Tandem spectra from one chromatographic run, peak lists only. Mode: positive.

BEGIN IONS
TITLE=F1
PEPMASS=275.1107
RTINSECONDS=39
89.0622 4
110.0588 3
111.0724 3
159.0774 3
171.0316 3
181.0153 3
189.0011 3
212.8953 3
273.0945 3
275.1114 100
END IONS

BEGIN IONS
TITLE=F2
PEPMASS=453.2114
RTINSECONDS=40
120.0765 1
135.0920 2
136.0711 2
138.0788 2
177.0787 2
200.0743 1
393.2075 7
394.2110 3
451.2155 39
453.2110 100
END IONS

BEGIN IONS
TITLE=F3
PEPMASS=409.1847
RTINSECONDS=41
147.0430 3
159.9711 2
321.2126 3
339.2165 3
349.1867 12
350.1786 2
380.8728 2
406.7164 2
407.1914 36
409.1839 100
END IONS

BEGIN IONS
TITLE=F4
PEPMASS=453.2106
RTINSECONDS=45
89.0613 2
195.9860 2
289.9840 2
392.1985 3
393.2099 11
450.2375 2
451.1192 5
451.2147 51
451.2675 2
453.2108 100
END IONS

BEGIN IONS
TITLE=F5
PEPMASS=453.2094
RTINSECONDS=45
133.0862 3
142.0982 2
251.0806 3
333.9163 2
336.1600 2
380.1364 2
393.2100 13
394.2206 4
451.2143 58
453.2087 100
END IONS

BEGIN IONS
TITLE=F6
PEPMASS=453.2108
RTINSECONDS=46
133.1055 2
223.0763 2
251.0913 2
331.1779 2
342.1099 2
393.2106 8
394.2110 7
425.0384 2
451.2146 47
453.2094 100
END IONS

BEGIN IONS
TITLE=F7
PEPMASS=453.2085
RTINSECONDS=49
126.0514 2
129.0490 2
188.1368 2
259.1146 2
316.9893 2
393.2065 9
448.9131 2
451.0883 2
451.2144 38
453.2105 100
END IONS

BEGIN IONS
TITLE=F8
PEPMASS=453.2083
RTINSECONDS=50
188.0752 2
225.1361 2
283.9903 2
313.2077 2
348.2369 2
393.2079 10
394.2159 4
451.1251 3
451.2155 46
453.2089 100
END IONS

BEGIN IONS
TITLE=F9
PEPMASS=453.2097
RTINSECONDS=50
119.0868 2
294.3592 2
329.1294 2
354.0758 2
393.2108 8
394.2075 3
425.2372 2
451.1297 6
451.2141 37
453.2104 100
END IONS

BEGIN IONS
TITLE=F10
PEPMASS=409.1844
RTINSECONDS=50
132.1020 3
188.0072 3
262.0444 3
339.2192 8
349.1853 16
359.2420 4
363.1532 6
379.2238 4
407.1915 100
409.1832 83
END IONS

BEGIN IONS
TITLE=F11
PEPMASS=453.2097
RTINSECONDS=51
89.0604 2
117.0972 2
255.1306 2
315.0352 2
387.1281 2
393.2072 5
394.2057 4
450.7565 2
451.2121 49
453.2100 100
END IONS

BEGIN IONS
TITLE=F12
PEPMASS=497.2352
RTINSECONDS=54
118.0847 5
133.0880 4
196.0879 4
232.0816 4
381.1570 4
437.2478 11
453.2020 6
494.2751 4
495.2416 70
497.2365 100
END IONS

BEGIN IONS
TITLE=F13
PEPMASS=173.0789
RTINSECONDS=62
84.9639 8
116.0049 9
130.0687 10
132.1045 10
142.9652 10
144.0038 7
149.9662 8
150.0150 11
154.9772 8
173.0765 100
END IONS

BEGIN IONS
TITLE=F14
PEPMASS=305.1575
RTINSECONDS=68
133.1078 8
135.9471 6
148.9874 6
153.0189 7
171.0137 6
175.0730 6
180.8131 7
269.0280 7
303.1462 8
305.1584 100
END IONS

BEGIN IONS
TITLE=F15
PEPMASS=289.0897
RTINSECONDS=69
115.9597 11
131.0638 9
170.0311 10
183.9321 9
212.9187 8
218.0632 8
265.0085 9
273.1082 13
287.1305 14
289.0871 100
END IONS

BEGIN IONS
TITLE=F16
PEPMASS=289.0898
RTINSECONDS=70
141.0956 9
154.9062 7
225.0474 10
228.8992 9
239.0498 10
243.1496 7
251.9526 13
252.0919 10
267.0724 11
289.0889 100
END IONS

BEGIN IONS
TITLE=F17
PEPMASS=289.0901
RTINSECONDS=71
85.1035 6
143.0849 6
143.1187 5
152.0033 9
198.1224 11
227.1984 5
231.0826 8
243.1451 11
243.9585 6
289.0901 100
END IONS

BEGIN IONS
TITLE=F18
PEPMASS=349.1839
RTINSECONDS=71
120.0822 11
130.0688 7
187.1127 10
188.1052 13
201.0000 6
263.0557 9
264.8866 7
268.8903 7
292.0818 6
349.1831 100
END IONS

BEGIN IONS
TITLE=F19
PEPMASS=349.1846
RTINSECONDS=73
144.0618 10
154.0490 12
159.0298 13
197.1311 11
201.0450 13
211.1705 11
290.8835 13
327.1723 12
347.1768 20
349.1824 100
END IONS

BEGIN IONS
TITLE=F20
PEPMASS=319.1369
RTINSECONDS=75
102.0560 12
122.0868 13
136.0586 14
182.0811 15
188.0724 17
239.0324 15
261.1311 37
296.2111 20
317.0444 12
319.1389 100
END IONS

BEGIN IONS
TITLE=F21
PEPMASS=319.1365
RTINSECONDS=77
84.0474 13
128.1086 14
132.1025 27
157.0918 13
201.1188 13
236.9804 14
237.9210 16
302.1309 13
315.0580 13
319.1375 100
END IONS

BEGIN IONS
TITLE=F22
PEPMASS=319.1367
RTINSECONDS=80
132.0981 12
172.8662 10
205.0127 9
213.0199 11
232.0889 11
255.0252 13
255.2286 10
274.0076 10
276.1352 9
319.1325 100
END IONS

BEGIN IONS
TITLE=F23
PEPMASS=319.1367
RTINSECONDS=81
93.0616 9
132.1098 10
201.1167 11
234.9271 9
262.1452 8
272.8725 8
294.0925 8
299.8945 10
311.1988 9
319.1365 100
END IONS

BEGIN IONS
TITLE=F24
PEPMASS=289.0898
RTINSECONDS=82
118.9994 6
151.1210 8
155.0489 6
174.0190 7
184.1104 6
211.9897 6
217.0426 6
227.2140 12
242.1791 6
289.0898 100
END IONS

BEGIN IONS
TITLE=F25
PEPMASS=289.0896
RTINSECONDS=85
155.0679 76
165.1034 82
178.9608 78
183.0169 69
189.1237 67
195.0413 93
209.1187 76
218.0697 76
239.0802 67
239.8906 100
END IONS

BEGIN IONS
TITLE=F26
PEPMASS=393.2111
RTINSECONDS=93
112.9684 11
149.0271 13
243.1332 13
293.1142 12
295.1013 13
347.1887 15
350.1814 12
360.1490 16
365.1994 27
393.2107 100
END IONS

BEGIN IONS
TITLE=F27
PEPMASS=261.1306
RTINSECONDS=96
132.1031 8
142.9408 8
156.0703 6
170.0240 7
170.0592 6
201.1853 8
219.8663 12
233.9183 7
243.0873 8
261.1299 100
END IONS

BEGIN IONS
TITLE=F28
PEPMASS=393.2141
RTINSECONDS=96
89.0630 13
138.9844 13
179.0211 19
281.0668 18
347.1598 16
347.1947 19
353.1640 13
370.2154 15
391.2058 17
393.2143 100
END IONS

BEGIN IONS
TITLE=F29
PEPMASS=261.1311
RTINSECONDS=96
75.0273 7
110.9789 7
120.0573 6
132.1034 6
144.0799 8
149.0953 8
157.0353 6
160.0951 6
245.0977 15
261.1301 100
END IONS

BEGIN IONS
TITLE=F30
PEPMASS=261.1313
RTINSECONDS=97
115.9790 11
132.0142 8
136.0703 10
136.9498 8
166.0887 12
170.0558 9
202.9691 11
214.9289 9
237.0011 8
261.1297 100
END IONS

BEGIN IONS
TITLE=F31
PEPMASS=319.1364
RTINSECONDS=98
87.9784 7
133.0878 8
136.9301 7
151.0369 7
171.1367 7
199.1521 8
234.0795 10
261.1281 21
292.9034 7
319.1341 100
END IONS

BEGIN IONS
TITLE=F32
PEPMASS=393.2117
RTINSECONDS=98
96.0925 14
125.0612 12
147.0786 14
149.0255 27
212.9734 14
329.1151 12
329.1753 32
347.1904 28
349.1855 13
393.2095 100
END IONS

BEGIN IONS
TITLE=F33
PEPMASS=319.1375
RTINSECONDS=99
79.9841 5
87.0481 6
153.9581 7
160.0074 5
170.9123 6
223.1172 5
261.1289 10
294.9277 6
303.1458 6
319.1350 100
END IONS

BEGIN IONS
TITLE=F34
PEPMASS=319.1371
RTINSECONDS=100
150.9696 6
177.1123 7
199.0612 8
212.1329 8
255.2331 7
261.1275 14
270.0195 7
273.8894 9
303.1488 12
319.1371 100
END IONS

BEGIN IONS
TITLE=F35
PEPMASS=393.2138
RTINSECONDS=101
93.0717 14
116.0719 16
133.1076 14
139.9661 13
271.0715 13
293.9248 15
307.7841 13
323.1699 15
347.1833 63
393.2094 100
END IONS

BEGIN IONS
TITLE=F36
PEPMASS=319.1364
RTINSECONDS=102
83.0534 5
116.9984 5
125.0202 5
174.0320 5
186.9641 6
189.9342 8
255.0605 5
257.0517 6
317.2177 5
319.1362 100
END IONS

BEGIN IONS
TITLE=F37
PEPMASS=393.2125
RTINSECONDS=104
267.0461 15
270.0949 15
312.1833 17
322.8536 15
347.1879 20
348.1774 14
350.4147 14
359.8452 19
365.1991 20
393.2127 100
END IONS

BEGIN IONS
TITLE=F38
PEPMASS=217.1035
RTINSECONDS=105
131.9746 7
144.0812 20
146.9607 5
154.9928 5
164.9110 6
172.1295 8
174.9944 6
176.9810 6
194.9504 5
217.1039 100
END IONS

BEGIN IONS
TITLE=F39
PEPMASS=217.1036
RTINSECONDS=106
83.0499 8
84.9612 13
121.1004 8
132.9016 7
144.0755 21
148.9865 9
157.0851 9
195.0554 8
211.9459 9
217.1033 100
END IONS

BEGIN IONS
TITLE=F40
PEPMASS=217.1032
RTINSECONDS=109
101.0576 5
142.9994 5
144.0804 49
145.0884 9
154.9648 6
169.9483 6
175.0018 9
191.9293 6
198.9970 8
217.1056 100
END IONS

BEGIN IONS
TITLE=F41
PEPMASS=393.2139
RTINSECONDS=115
86.9543 18
114.0345 23
130.0643 22
138.9851 20
258.0103 20
283.1027 19
286.1856 19
320.8731 18
347.1872 19
393.2123 100
END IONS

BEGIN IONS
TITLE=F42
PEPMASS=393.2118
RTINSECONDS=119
130.9695 10
149.0220 15
166.0612 10
167.9208 10
271.1122 22
272.8911 10
329.1959 11
347.1801 13
355.1933 13
393.2079 100
END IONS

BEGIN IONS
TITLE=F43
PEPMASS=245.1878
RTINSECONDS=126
86.0974 100
121.0969 4
132.0993 18
180.0662 6
198.1328 8
199.1863 9
216.0407 13
245.1883 14
END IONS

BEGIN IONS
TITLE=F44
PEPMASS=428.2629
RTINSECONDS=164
80.0552 20
87.0456 11
89.0604 100
102.0686 25
111.0747 6
124.0813 17
133.0861 79
146.0948 7
155.0997 11
177.1120 35
END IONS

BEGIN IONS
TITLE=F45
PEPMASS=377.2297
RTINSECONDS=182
101.0978 11
130.0661 13
137.1314 11
169.0986 11
207.0548 14
227.1958 12
280.1367 11
321.2322 13
339.2346 21
377.2312 100
END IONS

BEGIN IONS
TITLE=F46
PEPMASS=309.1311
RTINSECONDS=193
83.0839 10
84.0477 9
89.0610 10
95.0471 13
120.0801 10
216.1228 15
249.1087 13
262.9126 12
307.1653 11
309.1314 100
END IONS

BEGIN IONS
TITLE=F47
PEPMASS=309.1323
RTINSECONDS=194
103.0440 9
108.0481 9
110.0702 11
123.0798 10
165.0958 10
202.1230 17
217.0751 9
249.1177 30
249.1437 9
309.1344 100
END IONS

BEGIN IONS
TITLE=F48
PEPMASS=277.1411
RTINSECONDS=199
84.0829 13
135.0824 15
151.1501 12
219.0883 15
219.7634 15
233.1604 18
240.0973 14
245.1776 14
275.1640 13
277.1391 100
END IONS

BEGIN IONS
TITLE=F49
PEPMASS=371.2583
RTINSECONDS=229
119.0857 19
145.1010 39
147.1168 69
159.1188 21
199.1493 24
307.2422 20
325.2537 100
326.2567 30
353.2489 39
371.2571 72
END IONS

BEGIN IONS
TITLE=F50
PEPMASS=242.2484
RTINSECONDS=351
85.1035 2
86.0607 3
125.0905 1
242.2470 100
END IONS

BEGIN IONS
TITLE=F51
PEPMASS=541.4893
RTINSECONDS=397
89.0794 3
95.1061 1
131.1001 1
133.1146 3
283.3259 2
311.3619 12
312.3615 4
539.4662 14
539.9690 11
541.4874 100
END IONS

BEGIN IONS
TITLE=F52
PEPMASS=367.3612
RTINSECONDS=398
76.9116 4
95.1067 16
111.1445 5
126.1184 3
162.1703 4
203.2222 3
222.2786 3
253.3171 5
307.3657 5
367.3642 100
END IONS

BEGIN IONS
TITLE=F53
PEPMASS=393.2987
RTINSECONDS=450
79.0565 3
103.0384 2
109.1006 2
121.0275 8
149.0237 50
150.0258 3
167.0304 4
281.1725 3
391.2966 5
393.2990 100
END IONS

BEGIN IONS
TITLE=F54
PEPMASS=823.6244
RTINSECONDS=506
117.0909 6
171.1372 7
199.1693 14
227.2004 100
228.2025 14
255.2320 81
256.2354 14
283.2632 14
284.2661 4
311.2943 12
END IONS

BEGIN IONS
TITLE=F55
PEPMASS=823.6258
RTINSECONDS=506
117.0905 9
171.1379 13
199.1697 20
227.2009 100
228.2035 16
255.2326 100
256.2362 17
283.2628 19
284.2686 6
311.2941 13
END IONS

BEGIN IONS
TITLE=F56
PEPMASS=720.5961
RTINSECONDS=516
171.1386 37
199.1705 12
227.2002 100
228.2058 19
255.2326 90
256.2368 18
283.2622 16
311.2937 37
312.3004 5
720.5991 69
END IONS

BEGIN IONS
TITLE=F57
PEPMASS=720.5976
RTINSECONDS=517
171.1390 16
172.1395 3
199.1692 14
227.2012 93
228.2036 14
255.2328 100
256.2351 18
283.2626 11
311.2913 15
720.5956 52
END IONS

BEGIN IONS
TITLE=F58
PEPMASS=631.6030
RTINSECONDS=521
227.2323 100
228.2362 15
255.2674 93
256.2705 16
END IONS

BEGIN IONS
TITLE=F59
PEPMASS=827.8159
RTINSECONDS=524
117.1236 8
227.2630 7
283.3435 6
545.4841 11
546.4869 3
573.5156 4
601.5591 8
602.5765 4
823.8491 3
827.8182 100
END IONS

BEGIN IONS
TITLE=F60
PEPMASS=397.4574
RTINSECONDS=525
81.0975 6
83.1085 5
97.0926 25
109.0952 7
125.1667 13
190.1821 4
273.3072 4
395.4456 20
395.4842 4
397.4594 100
END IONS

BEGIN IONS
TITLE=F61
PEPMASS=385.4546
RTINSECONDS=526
79.0767 4
81.0931 5
83.0735 4
83.1111 3
95.1125 5
97.0929 35
109.0958 42
123.1138 8
367.4391 7
385.4546 100
END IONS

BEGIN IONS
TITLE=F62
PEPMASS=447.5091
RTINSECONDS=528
107.1157 7
135.1183 40
149.1382 8
163.1207 32
165.1379 100
166.1383 6
401.4857 9
429.4921 68
430.4964 7
447.5075 54
END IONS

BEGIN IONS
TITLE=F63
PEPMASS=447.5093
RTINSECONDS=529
107.1160 13
135.1189 49
163.1209 38
164.1276 12
165.1366 100
181.1393 14
385.4549 12
429.4912 68
430.4937 25
447.5078 80
END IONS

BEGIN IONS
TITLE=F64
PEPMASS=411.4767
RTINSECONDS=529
79.0767 8
81.0979 6
83.1092 12
97.0937 30
97.1276 7
109.0945 28
123.1157 8
133.1386 9
313.3402 6
411.4778 100
END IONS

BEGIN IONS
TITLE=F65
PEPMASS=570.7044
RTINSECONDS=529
81.0940 9
83.1089 5
95.1128 9
123.1518 6
534.6748 13
535.6799 8
552.6876 100
553.6929 31
554.6954 6
570.7053 57
END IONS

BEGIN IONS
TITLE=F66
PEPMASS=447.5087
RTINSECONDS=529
107.1165 10
135.1188 44
136.1240 7
139.1152 13
149.1387 7
163.1208 31
165.1371 100
429.4951 57
430.4958 23
447.5073 51
END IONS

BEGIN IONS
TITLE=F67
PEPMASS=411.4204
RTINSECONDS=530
81.0824 3
83.0969 3
97.0788 24
97.1170 3
109.0807 26
121.1200 3
123.1007 3
147.1347 2
313.2972 8
411.4204 100
END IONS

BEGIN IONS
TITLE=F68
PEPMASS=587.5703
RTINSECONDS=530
199.1950 9
227.2333 100
228.2359 12
255.2682 93
256.2720 17
283.3037 10
END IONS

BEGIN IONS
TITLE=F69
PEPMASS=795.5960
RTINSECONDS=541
227.2013 12
228.2066 5
255.2309 6
256.2390 2
283.2628 9
309.2769 5
311.2914 3
792.6575 7
793.6556 4
795.5965 100
END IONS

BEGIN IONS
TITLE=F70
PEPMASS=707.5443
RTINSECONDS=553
184.0743 4
227.2019 5
245.2460 2
255.2187 2
280.2616 3
310.3022 4
563.5056 8
674.6433 2
704.6112 2
707.5430 100
END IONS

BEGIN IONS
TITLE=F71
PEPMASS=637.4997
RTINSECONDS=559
227.1990 8
296.2923 5
303.3105 6
309.2779 13
311.2902 5
354.3891 4
537.4950 5
576.5294 5
621.6366 6
637.5046 100
END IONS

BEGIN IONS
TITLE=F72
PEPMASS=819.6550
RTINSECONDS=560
227.2010 97
228.2042 19
255.2322 81
256.2354 17
257.2444 3
283.2642 81
284.2671 13
311.2947 100
312.2993 23
END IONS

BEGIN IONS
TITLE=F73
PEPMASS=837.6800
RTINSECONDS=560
227.2021 89
228.2042 20
255.2313 63
283.2635 100
284.2686 49
285.2701 14
311.2952 96
312.2996 57
313.2975 17
837.6860 37
END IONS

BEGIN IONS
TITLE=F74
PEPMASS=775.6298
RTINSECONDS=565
123.1221 4
171.0914 3
227.2012 89
228.2081 8
255.2314 100
256.2319 15
283.2655 95
284.2660 13
311.2939 94
312.2986 19
END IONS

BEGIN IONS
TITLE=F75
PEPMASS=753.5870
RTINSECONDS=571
227.2019 1
228.2052 1
255.2330 1
283.2638 1
309.2815 1
311.3012 1
371.2274 1
750.6393 1
751.4960 1
753.5862 100
END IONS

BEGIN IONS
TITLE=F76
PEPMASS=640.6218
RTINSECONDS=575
236.2408 65
254.2439 29
264.2681 96
282.2816 61
602.5863 68
620.5995 88
621.6121 39
622.6157 82
623.6108 43
640.6205 100
END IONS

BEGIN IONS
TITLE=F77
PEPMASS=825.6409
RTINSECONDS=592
184.0758 1
283.2591 2
284.2721 2
312.3027 1
313.1682 1
569.3945 2
821.6841 2
822.6514 1
823.6655 1
825.6405 100
END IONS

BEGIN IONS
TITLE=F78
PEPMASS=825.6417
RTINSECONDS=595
283.2616 3
284.2641 1
821.6957 1
822.7014 1
823.6860 1
825.6400 100
END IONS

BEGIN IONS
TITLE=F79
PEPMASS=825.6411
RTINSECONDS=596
283.2631 4
284.2672 3
309.2765 1
310.2910 1
311.2901 1
545.3729 1
822.6886 1
823.6548 1
823.9969 1
825.6400 100
END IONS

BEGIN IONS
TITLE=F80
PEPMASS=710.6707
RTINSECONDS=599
87.0434 23
263.2348 32
280.2639 100
281.2628 29
298.2775 26
412.4157 23
454.4319 33
674.6449 33
692.6547 81
693.6683 74
END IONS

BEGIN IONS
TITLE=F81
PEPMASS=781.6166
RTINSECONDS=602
115.1155 1
117.0926 5
173.1563 3
174.1462 1
175.1323 2
184.0726 3
227.2013 1
283.2634 3
284.2698 2
781.6174 100
END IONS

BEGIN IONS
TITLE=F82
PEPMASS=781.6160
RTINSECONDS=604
115.0754 1
115.1143 1
117.0893 3
173.1528 2
175.1332 3
184.0733 6
283.2606 4
284.2642 3
778.6746 1
781.6171 100
END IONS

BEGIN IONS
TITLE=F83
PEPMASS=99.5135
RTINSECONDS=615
81.2986 6
87.0050 16
88.0045 49
97.0101 100
97.1849 23
END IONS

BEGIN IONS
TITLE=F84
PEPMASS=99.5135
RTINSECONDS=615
87.0050 6
88.0052 31
92.9510 3
96.0116 21
97.0109 100
97.0547 5
98.0088 20
END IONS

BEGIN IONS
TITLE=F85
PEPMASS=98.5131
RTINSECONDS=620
74.9580 6
78.0014 11
86.0097 10
87.0056 62
88.0069 6
89.0063 6
92.9425 5
95.0132 13
96.0099 100
97.0095 28
END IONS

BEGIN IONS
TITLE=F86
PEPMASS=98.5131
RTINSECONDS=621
74.9536 9
78.0009 22
84.0064 11
87.0053 82
88.0072 30
90.9480 23
92.9530 8
95.0097 19
96.0107 100
97.0098 78
END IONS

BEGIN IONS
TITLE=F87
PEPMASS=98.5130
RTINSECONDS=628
86.0089 20
87.0048 60
87.0947 13
96.0100 100
96.0496 4
END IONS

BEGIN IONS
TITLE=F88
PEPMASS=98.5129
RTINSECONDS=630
74.9531 11
86.0082 13
87.0055 42
95.0134 23
96.0111 100
END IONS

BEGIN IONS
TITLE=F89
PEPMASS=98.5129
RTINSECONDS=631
86.0094 9
87.0047 57
90.9475 7
95.0093 15
96.0096 100
END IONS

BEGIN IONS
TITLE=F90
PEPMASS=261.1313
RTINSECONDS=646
133.9672 13
160.8897 13
179.9205 11
192.0951 11
203.9181 14
204.9459 16
236.9996 14
245.9157 16
253.0166 13
261.1309 100
END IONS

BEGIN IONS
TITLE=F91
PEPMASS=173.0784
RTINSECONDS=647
107.9477 9
125.9671 10
130.9644 28
131.9537 15
132.0006 10
148.9772 100
149.9441 17
150.0117 14
150.9700 10
173.0774 54
END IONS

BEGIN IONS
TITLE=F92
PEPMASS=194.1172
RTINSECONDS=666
102.9491 11
132.9662 7
135.0440 23
147.9570 7
164.9854 9
176.9549 7
182.9778 7
194.1167 100
END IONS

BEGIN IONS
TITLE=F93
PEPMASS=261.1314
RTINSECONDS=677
88.0773 10
105.0349 11
127.0974 11
183.9391 10
186.0208 10
205.9918 14
218.8738 8
226.8862 10
237.9143 10
261.1284 100
END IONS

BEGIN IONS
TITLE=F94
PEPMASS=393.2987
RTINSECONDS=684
124.0812 14
127.0373 12
127.9756 12
227.2011 12
228.1937 13
308.1339 12
332.8291 17
347.1841 12
366.2034 12
393.3001 100
END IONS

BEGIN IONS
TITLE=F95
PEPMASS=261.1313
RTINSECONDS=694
86.1008 5
113.0572 6
145.0606 7
161.0967 5
216.1732 8
228.8564 6
229.0164 5
243.2196 7
259.1165 13
261.1320 100
END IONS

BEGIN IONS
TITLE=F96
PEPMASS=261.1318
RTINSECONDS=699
105.0700 8
121.0993 6
231.8997 10
241.9803 5
261.1297 100
END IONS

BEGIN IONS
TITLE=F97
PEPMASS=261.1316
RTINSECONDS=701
86.0980 9
121.1034 3
127.0515 9
136.0532 11
236.8968 5
261.1348 100
END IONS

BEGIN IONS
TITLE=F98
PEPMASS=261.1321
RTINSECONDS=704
123.1182 6
200.1736 9
231.9028 12
259.1112 7
261.1317 100
END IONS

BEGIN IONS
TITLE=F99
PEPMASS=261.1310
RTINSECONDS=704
109.0990 4
156.0897 8
206.1603 4
237.8748 8
259.1071 5
261.1333 100
END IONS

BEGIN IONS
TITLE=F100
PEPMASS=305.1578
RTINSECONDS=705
107.0492 8
199.1664 10
230.1377 15
236.2017 10
248.1985 10
286.2654 10
303.0919 11
303.1378 29
303.2982 11
305.1591 100
END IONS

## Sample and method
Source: Homo sapiens
Mass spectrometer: maXis
Extract: 90% ethanol
Material: feces (swab extract)
Project: AMG 500 09202016
Tags: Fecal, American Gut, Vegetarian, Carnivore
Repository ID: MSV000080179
